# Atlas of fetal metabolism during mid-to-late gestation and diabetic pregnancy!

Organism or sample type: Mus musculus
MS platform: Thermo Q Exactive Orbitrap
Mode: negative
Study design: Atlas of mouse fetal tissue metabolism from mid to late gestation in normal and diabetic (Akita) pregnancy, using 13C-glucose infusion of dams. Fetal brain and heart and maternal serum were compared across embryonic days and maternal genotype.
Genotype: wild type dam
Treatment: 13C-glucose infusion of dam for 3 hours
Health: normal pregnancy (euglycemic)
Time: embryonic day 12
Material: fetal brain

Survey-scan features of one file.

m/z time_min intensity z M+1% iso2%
187.0963 5.52 1.8e5 1 11 -
182.9888 5.52 1.1e5 - - -
238.0924 5.52 9.7e4 - - -
435.0878 5.52 6.9e4 - - -
116.0371 5.52 6.2e4 - - -
128.9782 5.52 5.4e4 - - -
390.9803 5.52 5.1e4 - - -
116.1025 5.52 4.8e4 - - -
152.5333 5.52 4.6e4 - - -
116.0659 5.52 3.1e4 - - -
320.0464 5.52 3.1e4 - - -
165.9968 5.52 2.9e4 - - -
398.0999 5.52 2.8e4 - - -
290.0875 5.52 2.5e4 - - -
164.0916 5.52 2.2e4 - - -
280.1394 5.52 1.9e4 - - -
204.0505 5.52 1.7e4 - - -
242.9607 5.52 1.6e4 - - -
345.0110 5.52 1.6e4 - - -
217.0709 5.52 1.5e4 - - -
185.0556 5.52 1.5e4 - - -
389.9839 5.52 1.5e4 - - -
327.0436 5.52 1.5e4 - - -
251.0028 5.52 1.3e4 - - -
163.0047 5.52 1.3e4 - - -
151.0247 5.57 2.0e5 - - -
182.9331 5.57 6.7e4 - - -
153.0292 5.57 4.5e4 - - -
290.0360 5.57 3.8e4 - - -
137.0261 5.57 3.0e4 - - -
148.0615 5.57 2.8e4 - - -
433.1215 5.57 2.7e4 - - -
326.9601 5.57 2.6e4 - - -
127.0387 5.57 2.4e4 - - -
250.9857 5.57 2.2e4 - - -
442.9608 5.57 1.9e4 - - -
454.1483 5.57 1.8e4 - - -
313.0033 5.57 1.7e4 - - -
207.0499 5.63 8.0e4 - - -
192.0866 5.63 6.0e4 - - -
336.8975 5.63 5.7e4 - - -
116.1042 5.63 5.5e4 - - -
171.0763 5.63 4.5e4 - - -
265.0436 5.63 4.4e4 - - -
302.1349 5.63 3.2e4 - - -
202.0712 5.63 2.2e4 - - -
272.0181 5.63 2.1e4 - - -
112.9865 5.63 2.1e4 - - -
210.0597 5.63 1.7e4 - - -
226.9531 5.63 1.5e4 - - -
156.9419 5.63 1.4e4 - - -
320.8945 5.63 1.2e4 - - -
168.0765 5.68 2.3e5 - - -
128.0703 5.68 1.6e5 - - -
150.0407 5.68 1.1e5 - - -
182.9911 5.68 1.0e5 - - -
784.1479 5.68 7.9e4 1 42 -
122.9661 5.68 6.9e4 - - -
184.9667 5.68 6.8e4 - - -
391.5702 5.68 4.0e4 - - -
188.9382 5.68 4.0e4 - - -
240.0537 5.68 3.6e4 - - -
194.9390 5.68 2.5e4 - - -
290.0284 5.68 2.5e4 - - -
140.9767 5.68 2.2e4 - - -
129.0578 5.68 2.1e4 - - -
455.0960 5.68 1.9e4 - - -
204.9119 5.68 1.8e4 - - -
206.9489 5.68 1.8e4 - - -
172.0228 5.68 1.6e4 - - -
335.9012 5.68 1.5e4 - - -
355.0970 5.68 1.2e4 - - -
233.0770 5.73 2.0e5 1 13 -
143.0448 5.73 8.7e4 - - -
173.9563 5.73 5.8e4 - - -
298.9126 5.73 4.5e4 - - -
201.0757 5.73 3.0e4 - - -
342.0420 5.73 2.7e4 - - -
324.0563 5.73 2.0e4 - - -
358.8794 5.73 1.9e4 - - -
254.0695 5.73 1.9e4 - - -
138.9401 5.73 1.6e4 - - -
158.1255 5.73 1.6e4 - - -
275.9344 5.73 1.4e4 - - -
100.0025 5.73 1.3e4 - - -
206.0658 5.79 2.1e5 1 16 -
165.0755 5.79 2.1e5 - - -
149.0441 5.79 1.6e5 - - -
189.0029 5.79 1.4e5 - - -
196.0274 5.79 8.1e4 - - -
192.0500 5.79 6.7e4 - - -
209.0758 5.79 4.9e4 - - -
343.0622 5.79 3.4e4 - - -
134.9717 5.79 3.1e4 - - -
166.9560 5.79 2.4e4 - - -
215.0463 5.79 1.9e4 - - -
420.1434 5.79 1.8e4 - - -
201.1236 5.79 1.8e4 - - -
297.0453 5.79 1.7e4 - - -
470.0073 5.79 1.6e4 - - -
225.0541 5.84 8.5e4 - - -
114.0869 5.84 7.7e4 - - -
218.0296 5.84 6.6e4 - - -
232.9237 5.84 6.4e4 - - -
288.0206 5.84 6.3e4 - - -
234.0609 5.84 6.2e4 - - -
305.0106 5.84 4.9e4 - - -
189.0754 5.84 4.8e4 - - -
179.0338 5.84 4.7e4 - - -
296.0727 5.84 4.6e4 - - -
222.0431 5.84 3.9e4 - - -
358.1069 5.84 3.8e4 - - -
127.9975 5.84 3.8e4 - - -
411.0886 5.84 3.1e4 - - -
128.0087 5.84 3.0e4 - - -
238.0299 5.84 2.6e4 - - -
251.1005 5.84 2.5e4 - - -
228.9927 5.84 2.4e4 - - -
201.0867 5.84 1.9e4 - - -
177.0394 5.84 1.9e4 - - -
304.9801 5.84 1.9e4 - - -
170.0810 5.84 1.8e4 - - -
347.0205 5.84 1.8e4 - - -
205.0816 5.84 1.7e4 - - -
259.9200 5.84 1.3e4 - - -
170.9956 5.89 2.3e5 - - -
254.0146 5.89 2.0e5 1 6 -
131.0448 5.89 1.3e5 - - -
88.0389 5.89 1.3e5 - - -
187.1075 5.89 1.0e5 - - -
154.9459 5.89 7.0e4 - - -
116.9270 5.89 6.5e4 - - -
194.9047 5.89 5.6e4 - - -
200.0223 5.89 4.6e4 - - -
272.0605 5.89 4.2e4 - - -
114.0514 5.89 4.1e4 - - -
174.9534 5.89 3.9e4 - - -
182.9959 5.89 3.8e4 - - -
154.0471 5.89 3.7e4 - - -
185.0265 5.89 3.7e4 - - -
292.0465 5.89 3.7e4 - - -
145.0604 5.89 3.6e4 - - -
208.9337 5.89 3.3e4 - - -
210.0429 5.89 2.6e4 - - -
114.0710 5.89 2.5e4 - - -
114.0600 5.89 2.3e4 - - -
127.0499 5.89 2.2e4 - - -
406.9010 5.89 2.1e4 - - -
244.1181 5.89 2.0e4 - - -
481.1518 5.89 1.8e4 - - -
342.1329 5.89 1.8e4 - - -
93.0162 5.89 1.7e4 - - -
138.0215 5.89 1.5e4 - - -
260.0120 5.89 1.4e4 - - -
426.0211 5.89 1.2e4 - - -
252.1081 5.94 1.3e5 - - -
300.0386 5.94 1.2e5 - - -
277.0856 5.94 1.1e5 - - -
166.0166 5.94 9.1e4 - - -
235.9526 5.94 7.9e4 - - -
242.0400 5.94 7.4e4 - - -
413.1351 5.94 6.2e4 - - -
236.0039 5.94 4.5e4 - - -
405.1033 5.94 4.5e4 - - -
399.0952 5.94 4.2e4 - - -
218.0214 5.94 3.2e4 - - -
180.1295 5.94 3.2e4 - - -
317.1108 5.94 3.1e4 - - -
473.1195 5.94 2.6e4 - - -
115.0516 5.94 2.6e4 - - -
172.0453 5.94 2.4e4 - - -
308.0121 5.94 2.3e4 - - -
166.1103 5.94 2.3e4 - - -
276.0536 5.94 2.3e4 - - -
283.0777 5.94 2.1e4 - - -
461.9757 5.94 1.8e4 - - -
361.1493 5.94 1.7e4 - - -
310.9011 5.94 1.6e4 - - -
166.0648 5.94 1.5e4 - - -
136.9900 5.94 1.4e4 - - -
316.9798 6.00 1.4e5 - - -
333.9943 6.00 5.5e4 - - -
114.0588 6.00 5.1e4 - - -
229.0472 6.00 5.0e4 - - -
372.0926 6.00 4.2e4 - - -
114.0673 6.00 4.1e4 - - -
223.0714 6.00 3.7e4 - - -
369.0974 6.00 3.2e4 - - -
354.0820 6.00 3.1e4 - - -
137.9852 6.00 2.9e4 - - -
114.0375 6.00 2.1e4 - - -
170.9921 6.00 2.0e4 - - -
163.0387 6.00 2.0e4 - - -
94.9823 6.00 1.9e4 - - -
217.1183 6.00 1.9e4 - - -
250.1440 6.00 1.8e4 - - -
336.0591 6.00 1.7e4 - - -
138.0385 6.05 1.6e5 - - -
211.0383 6.05 1.0e5 - - -
167.0118 6.05 9.7e4 - - -
114.0861 6.05 8.5e4 - - -
137.0351 6.05 8.4e4 - - -
182.8951 6.05 7.8e4 - - -
114.0218 6.05 5.8e4 - - -
282.0836 6.05 5.3e4 - - -
162.0394 6.05 4.1e4 - - -
95.0037 6.05 3.0e4 - - -
333.0115 6.05 2.9e4 - - -
184.9531 6.05 2.2e4 - - -
273.0279 6.05 2.0e4 - - -
171.9989 6.05 1.9e4 - - -
341.1706 6.11 1.9e5 1 15 -
76.9686 6.11 1.4e5 - - -
159.0397 6.11 1.2e5 - - -
183.0266 6.11 1.1e5 - - -
338.0030 6.11 1.1e5 - - -
96.9760 6.11 1.0e5 - - -
159.0761 6.11 8.1e4 - - -
363.1529 6.11 6.9e4 - - -
113.0229 6.11 4.3e4 - - -
114.0419 6.11 4.3e4 - - -
339.1911 6.11 4.1e4 - - -
356.0646 6.11 3.9e4 - - -
141.0655 6.11 3.8e4 - - -
94.9546 6.11 3.6e4 - - -
252.0651 6.11 3.5e4 - - -
175.0713 6.11 3.2e4 - - -
216.0865 6.11 2.7e4 - - -
325.1429 6.11 2.6e4 - - -
166.0322 6.11 2.6e4 - - -
175.0236 6.11 2.3e4 - - -
130.0132 6.11 2.0e4 - - -
80.0103 6.11 1.7e4 - - -
155.9925 6.11 1.7e4 - - -
224.0554 6.11 1.5e4 - - -
311.1143 6.11 1.4e4 - - -
236.0766 6.16 1.9e5 - - -
220.0815 6.16 1.6e5 1 12 -
245.1134 6.16 1.4e5 1 11 -
160.0600 6.16 4.2e4 - - -
325.0401 6.16 3.3e4 - - -
502.2754 6.16 3.1e4 - - -
160.0237 6.16 2.9e4 - - -
193.0343 6.16 2.7e4 - - -
180.5465 6.16 2.7e4 - - -
132.0652 6.16 2.2e4 - - -
88.0026 6.16 2.1e4 - - -
238.0496 6.16 1.9e4 - - -
287.0974 6.16 1.8e4 - - -
72.9917 6.16 1.7e4 - - -
224.0393 6.16 1.6e4 - - -
248.0791 6.16 1.5e4 - - -
112.0389 6.16 1.4e4 - - -
132.9657 6.16 1.4e4 - - -
120.0652 6.21 1.8e5 - - -
141.0154 6.21 1.3e5 - - -
383.2024 6.21 8.9e4 - - -
355.0508 6.21 6.4e4 - - -
347.0572 6.21 4.1e4 - - -
224.9983 6.21 3.0e4 - - -
142.9971 6.21 2.6e4 - - -
290.0681 6.21 2.6e4 - - -
290.0604 6.21 2.6e4 - - -
163.0460 6.21 2.1e4 - - -
97.0256 6.21 2.0e4 - - -
164.9537 6.21 1.8e4 - - -
256.0851 6.21 1.8e4 - - -
291.0648 6.21 1.6e4 - - -
100.0025 6.21 1.3e4 - - -
181.0276 6.26 2.3e5 - - -
295.0833 6.26 2.0e5 1 12 -
73.0281 6.26 1.9e5 - - -
99.0437 6.26 1.9e5 - - -
262.1289 6.26 1.9e5 1 13 -
264.0891 6.26 1.3e5 - - -
160.0965 6.26 1.1e5 - - -
203.1026 6.26 1.1e5 - - -
185.0055 6.26 1.0e5 - - -
327.1584 6.26 8.9e4 - - -
225.0370 6.26 6.9e4 - - -
178.1073 6.26 6.7e4 - - -
544.3071 6.26 5.7e4 - - -
204.0866 6.26 5.5e4 - - -
381.2230 6.26 4.9e4 - - -
294.0873 6.26 4.7e4 - - -
263.0925 6.26 3.9e4 - - -
191.0550 6.26 3.6e4 - - -
542.3277 6.26 3.6e4 - - -
162.9682 6.26 3.0e4 - - -
304.1006 6.26 2.8e4 - - -
544.2180 6.26 2.8e4 - - -
195.0739 6.26 2.5e4 - - -
365.1916 6.26 2.1e4 - - -
200.9797 6.26 2.0e4 - - -
209.0657 6.26 1.6e4 - - -
226.9528 6.26 1.4e4 - - -
345.1028 6.32 1.3e5 - - -
173.0807 6.32 1.0e5 - - -
309.0454 6.32 9.7e4 - - -
356.1188 6.32 7.1e4 - - -
83.0124 6.32 6.7e4 - - -
135.0385 6.32 4.6e4 - - -
326.0720 6.32 4.4e4 - - -
206.1022 6.32 4.4e4 - - -
259.0427 6.32 4.3e4 - - -
190.0133 6.32 4.2e4 - - -
135.0368 6.32 3.9e4 - - -
100.9960 6.32 2.4e4 - - -
144.1016 6.32 2.1e4 - - -
400.1080 6.32 2.0e4 - - -
230.9855 6.32 1.9e4 - - -
163.0012 6.32 1.7e4 - - -
197.0209 6.37 2.4e5 - - -
372.1138 6.37 2.2e5 1 11 -
293.0483 6.37 1.7e5 - - -
116.0338 6.37 1.5e5 - - -
296.1342 6.37 1.1e5 - - -
307.0471 6.37 1.0e5 - - -
157.0105 6.37 7.2e4 - - -
315.0921 6.37 6.5e4 - - -
353.0885 6.37 5.0e4 - - -
94.9915 6.37 3.2e4 - - -
293.0681 6.37 2.9e4 - - -
219.0110 6.37 2.6e4 - - -
142.9158 6.43 2.1e5 - - -
140.9178 6.43 2.0e5 - - -
135.0441 6.43 1.4e5 - - -
323.0779 6.43 8.2e4 - - -
299.0610 6.43 6.6e4 - - -
135.0403 6.43 5.0e4 - - -
331.0523 6.43 5.0e4 - - -
313.0223 6.43 5.0e4 - - -
178.0708 6.43 4.5e4 - - -
135.0163 6.43 3.4e4 - - -
306.0509 6.43 3.0e4 - - -
332.1241 6.43 2.3e4 - - -
146.0808 6.48 2.0e5 - - -
309.0625 6.48 6.7e4 - - -
335.0412 6.48 6.0e4 - - -
292.0664 6.48 5.3e4 - - -
248.9444 6.48 5.3e4 - - -
419.0897 6.48 4.2e4 - - -
254.9323 6.48 4.1e4 - - -
346.1168 6.48 4.0e4 - - -
252.9346 6.48 3.6e4 - - -
406.1277 6.48 3.1e4 - - -
309.9938 6.48 2.8e4 - - -
301.0417 6.48 2.7e4 - - -
300.0081 6.48 2.2e4 - - -
226.0380 6.53 2.4e5 - - -
318.0007 6.53 2.4e5 - - -
316.0027 6.53 2.3e5 - - -
239.0027 6.53 2.0e5 - - -
198.0704 6.53 1.7e5 - - -
135.0712 6.53 1.7e5 - - -
192.9872 6.53 1.1e5 - - -
260.9795 6.53 1.0e5 - - -
258.9816 6.53 9.8e4 - - -
282.1187 6.53 5.8e4 - - -
269.9612 6.53 5.5e4 - - -
246.9465 6.53 5.4e4 - - -
238.0063 6.53 5.0e4 - - -
200.0552 6.53 5.0e4 - - -
206.7880 6.53 4.5e4 - - -
307.0662 6.53 4.5e4 - - -
359.0471 6.53 4.5e4 - - -
298.0228 6.53 4.4e4 - - -
194.9842 6.53 4.0e4 - - -
336.9883 6.53 3.7e4 - - -
315.9837 6.53 3.5e4 - - -
402.0150 6.53 3.4e4 - - -
258.9451 6.53 2.6e4 - - -
117.0179 6.59 2.4e5 - - -
92.9265 6.59 1.9e5 - - -
164.8348 6.59 1.6e5 - - -
94.9236 6.59 1.5e5 - - -
312.9075 6.59 1.5e5 - - -
96.9932 6.59 1.1e5 - - -
182.9352 6.59 1.0e5 - - -
130.9558 6.59 9.5e4 - - -
96.9778 6.59 7.8e4 - - -
132.8664 6.59 7.8e4 - - -
201.8008 6.59 7.0e4 - - -
159.5411 6.59 6.9e4 - - -
196.0638 6.59 6.9e4 - - -
226.9373 6.59 6.0e4 - - -
218.9399 6.59 6.0e4 - - -
136.8761 6.59 5.8e4 - - -
138.8739 6.59 5.5e4 - - -
134.8634 6.59 5.5e4 - - -
342.0731 6.59 5.5e4 - - -
139.9831 6.59 5.3e4 - - -
305.0441 6.59 5.0e4 - - -
271.9594 6.59 4.8e4 - - -
98.9917 6.59 3.9e4 - - -
400.0168 6.59 3.7e4 - - -
152.8822 6.59 3.4e4 - - -
220.9367 6.59 3.1e4 - - -
221.0516 6.59 2.6e4 - - -
96.9558 6.59 2.2e4 - - -
